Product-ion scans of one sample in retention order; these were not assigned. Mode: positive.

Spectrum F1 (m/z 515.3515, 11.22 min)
(49.958 | 0.10)
(83.082 | 0.11)
(88.074 | 0.10)
(134.022 | 0.11)
(134.999 | 0.10)
(137.018 | 0.11)
(176.064 | 0.14)
(177.054 | 0.11)
(184.886 | 0.10)
(184.978 | 0.11)
(185.151 | 0.10)
(228.228 | 0.10)
(256.263 | 0.11)
(257.268 | 0.18)
(261.065 | 0.11)
(269.147 | 0.11)
(274.267 | 0.12)
(282.979 | 0.11)
(283.263 | 0.22)
(344.928 | 0.11)
(388.078 | 0.10)
(457.201 | 0.15)
(473.405 | 0.10)
(487.321 | 0.10)
(499.468 | 0.12)
(513.412 | 0.12)
(513.452 | 0.10)
(515.352 | 1.00)

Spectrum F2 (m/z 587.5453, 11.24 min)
(90.974 | 0.04)
(132.097 | 0.04)
(135.003 | 0.08)
(175.037 | 0.05)
(175.965 | 0.03)
(176.065 | 0.03)
(216.925 | 0.05)
(233.124 | 0.05)
(248.967 | 0.03)
(254.921 | 0.04)
(256.907 | 0.04)
(261.097 | 0.03)
(270.024 | 0.04)
(283.277 | 0.04)
(289.178 | 0.04)
(337.968 | 0.03)
(361.004 | 0.04)
(379.125 | 0.04)
(429.291 | 0.05)
(458.556 | 0.03)
(463.700 | 0.04)
(465.886 | 0.03)
(495.790 | 0.04)
(519.305 | 0.04)
(529.443 | 0.05)
(545.383 | 0.03)
(585.956 | 0.05)
(587.547 | 1.00)

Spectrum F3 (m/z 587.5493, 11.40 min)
(90.975 | 0.05)
(132.988 | 0.11)
(135.006 | 0.05)
(162.997 | 0.05)
(176.066 | 0.07)
(183.015 | 0.05)
(216.923 | 0.07)
(222.931 | 0.05)
(226.950 | 0.07)
(229.175 | 0.06)
(234.003 | 0.06)
(240.143 | 0.06)
(272.974 | 0.05)
(280.018 | 0.05)
(284.815 | 0.08)
(300.953 | 0.06)
(333.023 | 0.05)
(341.897 | 0.06)
(370.924 | 0.05)
(410.302 | 0.05)
(444.929 | 0.05)
(478.171 | 0.06)
(497.356 | 0.05)
(520.940 | 0.06)
(562.269 | 0.05)
(572.982 | 0.05)
(575.092 | 0.05)
(587.549 | 1.00)

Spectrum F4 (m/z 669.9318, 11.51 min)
(99.079 | 0.06)
(119.090 | 0.05)
(133.089 | 0.07)
(175.033 | 0.06)
(190.074 | 0.07)
(200.122 | 0.07)
(226.949 | 0.09)
(305.272 | 0.06)
(311.018 | 0.05)
(315.887 | 0.06)
(377.952 | 0.06)
(383.950 | 0.06)
(396.979 | 0.05)
(464.919 | 0.06)
(485.975 | 0.05)
(538.541 | 0.08)
(539.349 | 0.05)
(625.386 | 0.08)
(627.347 | 0.06)
(628.537 | 0.07)
(629.373 | 1.00)
(630.168 | 0.06)
(630.381 | 0.31)
(631.379 | 0.12)
(666.369 | 0.06)
(667.540 | 0.09)
(667.580 | 0.07)
(669.932 | 0.11)

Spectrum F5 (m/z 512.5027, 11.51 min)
(76.874 | 0.13)
(88.901 | 0.14)
(90.979 | 0.14)
(135.003 | 0.23)
(163.147 | 0.13)
(174.041 | 0.15)
(176.067 | 0.31)
(223.995 | 0.15)
(226.950 | 0.14)
(233.083 | 0.14)
(256.256 | 0.13)
(283.257 | 0.13)
(283.287 | 0.15)
(287.168 | 0.13)
(289.186 | 0.13)
(290.757 | 0.14)
(312.035 | 0.23)
(315.026 | 0.14)
(346.019 | 0.14)
(353.058 | 0.14)
(363.799 | 0.14)
(443.299 | 0.13)
(450.966 | 0.16)
(468.983 | 0.14)
(469.370 | 0.21)
(470.448 | 0.17)
(489.804 | 0.23)
(512.502 | 1.00)

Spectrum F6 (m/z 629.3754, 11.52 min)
(134.999 | 0.03)
(162.050 | 0.06)
(171.140 | 0.03)
(175.042 | 0.05)
(176.069 | 0.03)
(180.868 | 0.03)
(217.082 | 0.04)
(218.931 | 0.03)
(226.953 | 0.04)
(232.975 | 0.03)
(270.983 | 0.04)
(271.993 | 0.04)
(290.985 | 0.03)
(293.206 | 0.06)
(295.995 | 0.03)
(307.194 | 0.03)
(311.301 | 0.03)
(349.835 | 0.03)
(379.279 | 0.03)
(411.033 | 0.04)
(416.269 | 0.04)
(424.928 | 0.04)
(440.217 | 0.03)
(457.297 | 0.03)
(495.175 | 0.03)
(497.030 | 0.03)
(602.188 | 0.03)
(629.377 | 1.00)

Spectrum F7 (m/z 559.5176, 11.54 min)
(90.978 | 0.22)
(132.988 | 0.18)
(135.002 | 0.23)
(136.053 | 0.10)
(158.962 | 0.08)
(161.011 | 0.08)
(162.047 | 0.08)
(175.034 | 0.09)
(195.095 | 0.08)
(203.129 | 0.09)
(216.789 | 0.11)
(216.924 | 0.08)
(218.915 | 0.08)
(226.950 | 0.11)
(242.977 | 0.08)
(258.925 | 0.10)
(288.785 | 0.13)
(399.233 | 0.09)
(430.110 | 0.08)
(470.328 | 0.09)
(479.816 | 0.09)
(494.033 | 0.09)
(496.054 | 0.10)
(515.311 | 0.12)
(533.369 | 0.09)
(536.371 | 0.08)
(557.486 | 0.08)
(559.519 | 1.00)

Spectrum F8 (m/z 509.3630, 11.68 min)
(101.059 | 0.11)
(101.945 | 0.12)
(104.970 | 0.11)
(135.003 | 0.32)
(176.064 | 0.41)
(177.051 | 0.13)
(202.952 | 0.11)
(205.076 | 0.14)
(221.103 | 0.12)
(227.960 | 0.14)
(231.250 | 0.13)
(256.254 | 0.26)
(256.298 | 0.11)
(283.260 | 0.19)
(284.271 | 0.11)
(287.171 | 0.13)
(312.989 | 0.10)
(326.801 | 0.10)
(337.963 | 0.11)
(357.260 | 0.11)
(405.003 | 0.10)
(440.298 | 0.12)
(469.370 | 0.23)
(495.402 | 0.13)
(506.334 | 0.14)
(506.476 | 0.11)
(507.325 | 0.19)
(509.359 | 1.00)

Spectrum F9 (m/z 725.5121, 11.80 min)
(85.104 | 0.12)
(145.052 | 0.14)
(158.962 | 0.11)
(162.053 | 0.21)
(167.150 | 0.16)
(174.112 | 0.11)
(175.136 | 0.13)
(176.067 | 0.11)
(203.125 | 0.11)
(216.925 | 0.11)
(226.944 | 0.16)
(233.180 | 0.12)
(327.172 | 0.11)
(329.142 | 0.11)
(371.735 | 0.12)
(374.008 | 0.14)
(386.892 | 0.11)
(469.280 | 0.29)
(475.280 | 0.11)
(497.295 | 0.17)
(530.378 | 0.17)
(533.321 | 0.11)
(640.836 | 0.12)
(675.575 | 0.12)
(685.430 | 0.25)
(686.433 | 0.23)
(723.021 | 0.11)
(725.515 | 1.00)

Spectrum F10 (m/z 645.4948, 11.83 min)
(95.082 | 0.06)
(107.966 | 0.07)
(115.980 | 0.06)
(135.004 | 0.05)
(148.995 | 0.11)
(175.034 | 0.08)
(176.063 | 0.05)
(206.891 | 0.06)
(226.949 | 0.05)
(315.124 | 0.05)
(343.918 | 0.06)
(394.243 | 0.08)
(396.817 | 0.06)
(517.411 | 0.06)
(530.368 | 0.06)
(560.173 | 0.07)
(580.558 | 0.05)
(607.613 | 0.06)
(608.015 | 0.06)
(608.186 | 0.06)
(608.421 | 1.00)
(608.532 | 0.09)
(628.168 | 0.05)
(642.685 | 0.06)
(643.384 | 0.06)
(643.431 | 0.06)
(643.472 | 0.07)
(645.498 | 0.05)

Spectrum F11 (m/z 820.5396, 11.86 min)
(90.973 | 0.08)
(99.079 | 0.11)
(115.078 | 0.11)
(157.106 | 0.10)
(177.119 | 0.11)
(207.835 | 0.11)
(311.257 | 0.10)
(316.214 | 0.12)
(396.293 | 0.10)
(399.381 | 0.11)
(429.284 | 0.11)
(464.364 | 0.09)
(470.273 | 0.10)
(481.871 | 0.10)
(497.336 | 0.09)
(545.351 | 0.09)
(563.315 | 0.09)
(611.001 | 0.09)
(627.454 | 0.10)
(641.046 | 0.13)
(697.008 | 0.10)
(726.922 | 0.09)
(751.388 | 0.09)
(751.530 | 1.00)
(752.541 | 0.30)
(753.536 | 0.15)
(773.523 | 0.11)
(820.544 | 0.28)

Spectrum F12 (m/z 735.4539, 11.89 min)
(111.045 | 0.11)
(115.073 | 0.11)
(117.052 | 0.14)
(121.098 | 0.13)
(133.082 | 0.14)
(176.071 | 0.10)
(186.120 | 0.15)
(191.177 | 0.10)
(216.273 | 0.12)
(216.928 | 0.10)
(226.950 | 0.13)
(242.284 | 0.09)
(270.885 | 0.14)
(287.703 | 0.15)
(288.199 | 0.10)
(399.000 | 0.17)
(468.925 | 0.14)
(475.300 | 0.11)
(596.946 | 0.11)
(605.476 | 0.13)
(619.329 | 0.13)
(643.374 | 0.11)
(688.678 | 0.17)
(732.324 | 0.10)
(733.470 | 0.10)
(733.516 | 0.11)
(733.583 | 0.09)
(735.450 | 1.00)

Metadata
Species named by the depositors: Homo sapiens
Acquired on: maXis
Preparation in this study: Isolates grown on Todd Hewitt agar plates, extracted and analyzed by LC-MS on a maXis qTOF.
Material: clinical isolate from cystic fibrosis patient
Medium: Todd Hewitt agar
Title: CF Strains Todd Hewitt Agar
Keywords: Cystic fibrosis, bacterial isolates
